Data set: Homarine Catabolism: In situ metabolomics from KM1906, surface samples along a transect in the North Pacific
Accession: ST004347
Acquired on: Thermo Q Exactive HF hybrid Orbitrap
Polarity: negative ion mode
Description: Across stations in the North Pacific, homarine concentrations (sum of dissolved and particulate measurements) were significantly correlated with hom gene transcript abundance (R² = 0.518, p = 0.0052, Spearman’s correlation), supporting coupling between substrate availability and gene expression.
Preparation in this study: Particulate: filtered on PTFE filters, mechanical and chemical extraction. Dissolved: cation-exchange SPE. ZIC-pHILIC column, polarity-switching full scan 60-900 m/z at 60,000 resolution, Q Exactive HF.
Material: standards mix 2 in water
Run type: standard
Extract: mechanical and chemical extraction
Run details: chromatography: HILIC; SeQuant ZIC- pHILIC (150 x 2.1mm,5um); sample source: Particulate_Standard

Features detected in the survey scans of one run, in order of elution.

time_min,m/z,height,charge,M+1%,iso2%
10.56,197.055,1.2e5,-,-,-
10.56,231.087,7.6e4,-,-,-
10.58,235.031,1.3e5,-,-,-
10.58,172.976,9.9e4,-,-,-
10.60,242.176,8.4e4,-,-,-
10.60,227.058,7.8e4,-,-,-
10.60,350.861,7.4e4,-,-,-
10.60,217.033,7.4e4,-,-,-
10.60,219.175,6.6e4,-,-,-
10.60,281.249,6.4e4,-,-,-
10.60,123.901,6.3e4,-,-,-
10.61,108.011,1.8e5,-,-,-
10.61,370.869,8.0e4,-,-,-
10.63,77.968,3.0e5,-,-,-
10.63,312.899,9.1e4,-,-,-
10.63,112.998,6.5e4,-,-,-
10.64,122.035,8.5e4,-,-,-
10.64,100.039,6.4e4,-,-,-
10.66,293.892,9.8e4,-,-,-
10.66,146.024,6.7e4,-,-,-
10.66,151.039,5.4e4,-,-,-
10.67,163.062,1.3e5,-,-,-
10.67,212.938,1.3e5,-,-,-
10.67,239.140,8.1e4,-,-,-
10.67,107.024,7.1e4,-,-,-
10.71,185.045,2.5e5,-,-,-
10.71,180.958,8.5e4,-,-,-
10.71,114.019,6.0e4,-,-,-
10.72,141.055,2.1e5,-,-,-
10.72,311.902,1.2e5,-,-,-
10.72,227.025,1.1e5,-,-,-
10.72,192.951,9.2e4,-,-,-
10.72,214.934,7.5e4,-,-,-
10.72,336.327,7.4e4,-,-,-
10.72,270.928,4.2e4,-,-,-
10.74,97.065,1.9e5,-,-,-
10.74,63.961,9.7e4,-,-,-
10.74,212.132,9.6e4,-,-,-
10.74,112.998,4.7e4,-,-,-
10.75,273.884,7.5e4,-,-,-
